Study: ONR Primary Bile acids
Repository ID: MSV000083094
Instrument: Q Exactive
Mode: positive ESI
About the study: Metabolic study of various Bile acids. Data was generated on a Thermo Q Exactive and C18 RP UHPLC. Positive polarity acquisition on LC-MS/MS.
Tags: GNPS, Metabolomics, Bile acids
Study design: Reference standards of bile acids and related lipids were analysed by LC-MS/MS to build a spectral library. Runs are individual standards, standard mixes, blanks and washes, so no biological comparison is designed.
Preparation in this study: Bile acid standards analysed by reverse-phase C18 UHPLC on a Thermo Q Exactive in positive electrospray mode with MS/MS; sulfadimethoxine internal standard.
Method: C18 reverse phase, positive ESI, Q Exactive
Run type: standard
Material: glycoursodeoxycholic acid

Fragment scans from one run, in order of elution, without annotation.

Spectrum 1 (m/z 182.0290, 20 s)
<pre>
84.959[4],
88.977[3],
113.963[24],
116.966[13],
121.101[3],
123.041[5],
130.982[14],
131.974[10],
141.958[5],
144.997[12],
151.860[3],
155.975[6],
156.998[7],
158.017[6],
159.013[100],
159.969[5],
160.014[5],
176.980[6]
</pre>

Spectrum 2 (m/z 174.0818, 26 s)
<pre>
118.069[13],
122.019[79],
142.957[13],
148.977[14],
150.014[91],
151.018[15],
158.184[11],
174.082[100]
</pre>

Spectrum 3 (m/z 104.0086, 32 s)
<pre>
56.965[3],
58.066[7],
60.987[11],
78.997[23],
84.960[6],
97.008[100],
99.003[7]
</pre>

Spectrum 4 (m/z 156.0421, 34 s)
<pre>
56.965[5],
72.937[60],
73.938[5],
74.097[21],
74.938[9],
90.948[16],
92.948[3],
113.964[70],
114.965[7],
115.964[32],
130.063[12],
130.982[3],
131.974[26],
132.977[8],
133.975[6],
136.123[3],
156.042[100]
</pre>

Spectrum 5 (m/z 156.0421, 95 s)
<pre>
56.926[3],
56.965[8],
72.937[42],
74.097[14],
74.938[11],
90.948[18],
91.949[3],
109.066[4],
113.964[52],
114.967[9],
115.964[28],
130.063[13],
130.149[4],
131.974[17],
132.976[4],
133.974[8],
156.042[100]
</pre>

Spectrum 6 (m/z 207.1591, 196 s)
<pre>
68.885[5],
84.960[100],
102.970[13],
125.986[19],
132.169[6],
143.997[25],
149.060[12],
184.951[5],
202.962[6]
</pre>

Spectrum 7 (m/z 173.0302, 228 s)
<pre>
89.940[6],
90.903[2],
97.008[3],
99.003[12],
107.950[3],
122.019[71],
125.961[5],
130.966[8],
132.004[15],
148.977[22],
149.940[4],
150.014[100]
</pre>

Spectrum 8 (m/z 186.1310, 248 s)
<pre>
50.960[10],
55.917[12],
61.011[49],
68.880[14],
74.097[33],
75.026[27],
79.021[51],
84.960[29],
93.037[50],
95.016[32],
126.159[14],
145.104[24],
163.115[100]
</pre>

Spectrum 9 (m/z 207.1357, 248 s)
<pre>
84.960[100],
102.970[12],
115.964[11],
125.986[19],
136.916[4],
143.997[34],
149.060[11],
173.038[4],
184.970[5],
207.136[16]
</pre>

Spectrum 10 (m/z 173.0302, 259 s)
<pre>
89.940[3],
97.008[2],
99.003[12],
104.009[3],
107.950[2],
122.019[62],
125.961[4],
130.966[7],
132.004[13],
148.977[17],
149.941[3],
150.014[100],
173.030[2]
</pre>

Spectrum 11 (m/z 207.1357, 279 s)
<pre>
57.970[3],
58.065[4],
84.960[100],
102.970[15],
120.952[4],
120.981[5],
125.986[24],
143.997[31],
149.060[8],
178.218[4],
184.951[4],
199.256[4],
202.962[5],
207.136[8]
</pre>

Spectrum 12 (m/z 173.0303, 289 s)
<pre>
89.940[3],
99.003[11],
122.019[66],
125.961[3],
130.967[5],
131.930[2],
132.003[16],
148.977[14],
149.940[6],
150.014[100],
173.030[3]
</pre>

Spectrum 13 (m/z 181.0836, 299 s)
<pre>
56.965[100],
57.935[5],
74.097[9],
88.937[6],
97.991[33],
98.961[6],
116.002[29],
116.972[66],
123.042[23],
123.080[6],
134.013[6],
139.075[7],
139.988[26],
140.068[76],
159.007[7],
176.981[27],
181.084[13]
</pre>

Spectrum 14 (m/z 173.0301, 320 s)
<pre>
89.940[3],
97.008[3],
99.003[12],
107.950[2],
122.019[62],
130.966[5],
132.003[18],
145.034[3],
148.977[8],
149.940[7],
150.014[100],
173.030[3]
</pre>

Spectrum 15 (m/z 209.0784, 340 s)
<pre>
53.049[6],
84.960[100],
91.095[7],
102.970[13],
116.961[7],
117.960[9],
120.981[10],
125.986[8],
134.972[10],
135.080[12],
143.996[22],
149.059[19],
209.078[19]
</pre>

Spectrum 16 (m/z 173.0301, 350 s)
<pre>
57.070[3],
80.993[2],
90.904[2],
97.007[2],
99.003[10],
100.024[2],
104.009[2],
107.951[2],
118.035[2],
122.019[70],
127.927[2],
130.967[3],
132.004[13],
148.977[7],
149.940[5],
150.014[100]
</pre>

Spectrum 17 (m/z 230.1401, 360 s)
<pre>
51.943[5],
58.066[9],
82.046[6],
90.026[6],
148.087[10],
193.031[8],
230.140[100]
</pre>

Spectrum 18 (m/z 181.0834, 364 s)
<pre>
56.965[100],
57.895[4],
74.096[6],
97.991[31],
98.986[4],
98.994[5],
116.002[16],
116.972[65],
123.041[13],
134.012[6],
139.988[22],
140.068[46],
176.982[6],
181.083[8]
</pre>

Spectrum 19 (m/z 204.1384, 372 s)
<pre>
55.055[4],
84.960[9],
113.964[42],
115.037[5],
130.070[4],
131.974[20],
139.881[4],
180.984[9],
204.138[100]
</pre>

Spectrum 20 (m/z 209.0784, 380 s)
<pre>
54.074[5],
84.960[100],
102.970[14],
117.959[19],
125.986[12],
143.997[17],
209.077[11]
</pre>

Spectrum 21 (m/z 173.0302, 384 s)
<pre>
56.956[2],
57.070[4],
90.903[5],
99.003[10],
100.024[5],
104.008[3],
118.035[3],
122.019[68],
132.004[15],
148.977[8],
149.940[9],
150.014[100]
</pre>

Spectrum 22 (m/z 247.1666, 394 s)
<pre>
91.869[10],
124.087[100],
185.112[6],
232.958[6]
</pre>

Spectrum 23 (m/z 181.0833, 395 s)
<pre>
56.965[52],
57.935[5],
97.991[17],
98.961[7],
116.002[10],
116.972[100],
117.969[15],
123.042[5],
123.080[7],
134.012[4],
139.988[28],
140.068[28],
145.966[4],
181.084[6]
</pre>

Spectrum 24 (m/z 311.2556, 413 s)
<pre>
123.042[12],
124.999[7],
149.109[7],
237.112[10],
274.224[7],
311.255[100]
</pre>

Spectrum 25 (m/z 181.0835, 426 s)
<pre>
52.917[2],
56.965[46],
57.935[5],
66.057[2],
73.074[3],
74.097[7],
97.991[14],
98.961[6],
112.918[3],
116.002[10],
116.972[100],
117.970[8],
123.042[8],
132.946[3],
134.012[3],
139.988[27],
140.068[35],
181.084[4]
</pre>

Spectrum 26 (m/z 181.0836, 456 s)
<pre>
56.965[20],
57.935[9],
74.097[6],
89.947[4],
97.992[8],
113.964[6],
116.002[5],
116.972[100],
123.042[8],
123.080[7],
139.987[31],
140.068[31],
181.084[8]
</pre>

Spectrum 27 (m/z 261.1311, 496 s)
<pre>
51.919[5],
76.921[6],
82.029[6],
150.057[6],
160.134[7],
193.884[8],
204.253[6],
261.132[100]
</pre>

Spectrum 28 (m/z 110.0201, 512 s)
<pre>
67.055[6],
69.045[3],
70.065[3],
72.938[2],
77.999[9],
81.070[5],
86.007[2],
87.004[100],
96.009[10]
</pre>

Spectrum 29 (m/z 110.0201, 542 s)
<pre>
67.054[4],
69.045[4],
72.937[3],
77.999[12],
79.055[2],
81.070[2],
87.004[100],
96.009[8]
</pre>

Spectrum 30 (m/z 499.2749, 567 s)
<pre>
90.977[27],
144.960[6],
158.964[20],
226.952[12],
315.706[7],
376.920[6],
499.274[100]
</pre>
